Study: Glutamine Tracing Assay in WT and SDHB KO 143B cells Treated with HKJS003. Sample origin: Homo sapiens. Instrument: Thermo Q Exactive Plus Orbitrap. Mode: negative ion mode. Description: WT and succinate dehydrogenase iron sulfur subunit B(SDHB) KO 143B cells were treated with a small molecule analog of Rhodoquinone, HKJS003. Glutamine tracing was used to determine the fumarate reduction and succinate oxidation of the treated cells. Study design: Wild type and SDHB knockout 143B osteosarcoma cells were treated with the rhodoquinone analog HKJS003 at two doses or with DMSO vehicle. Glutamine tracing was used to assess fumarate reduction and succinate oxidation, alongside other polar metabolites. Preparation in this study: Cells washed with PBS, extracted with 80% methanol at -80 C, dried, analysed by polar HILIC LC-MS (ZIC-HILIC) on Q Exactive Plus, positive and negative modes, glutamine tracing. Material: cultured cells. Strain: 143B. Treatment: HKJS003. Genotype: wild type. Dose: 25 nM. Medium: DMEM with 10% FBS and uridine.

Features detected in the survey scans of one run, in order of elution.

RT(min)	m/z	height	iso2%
10.05	185.046	1.6e5	-
10.05	170.046	1.6e5	-
10.05	212.057	1.5e5	-
10.05	224.094	1.5e5	-
10.05	115.029	1.5e5	-
10.05	232.084	1.5e5	-
10.05	182.047	1.5e5	-
10.05	148.062	1.4e5	-
10.05	242.105	1.4e5	-
10.05	118.004	1.4e5	-
10.05	197.083	1.4e5	-
10.05	188.094	1.2e5	-
10.05	218.104	1.2e5	-
10.05	180.077	1.2e5	-
10.05	132.039	1.2e5	-
10.05	253.085	1.2e5	-
10.05	218.068	1.1e5	-
10.05	251.105	1.1e5	-
10.05	84.019	1.1e5	-
10.05	172.070	1.1e5	-
10.05	207.088	1.1e5	-
10.05	158.054	1.1e5	-
10.05	131.043	1.0e5	-
10.05	153.030	1.0e5	-
10.05	174.041	9.8e4	-
10.05	246.100	9.8e4	-
10.05	219.089	9.6e4	-
10.05	197.058	9.6e4	-
10.05	119.035	9.5e4	-
10.05	79.029	9.0e4	-
10.05	155.045	8.9e4	-
10.05	193.065	8.9e4	-
10.05	186.067	8.8e4	-
10.05	258.100	8.6e4	-
10.05	94.040	8.6e4	-
10.05	222.078	8.5e4	-
10.05	123.030	8.4e4	-
10.05	201.089	8.0e4	-
10.05	199.098	7.9e4	-
10.05	227.068	7.8e4	-
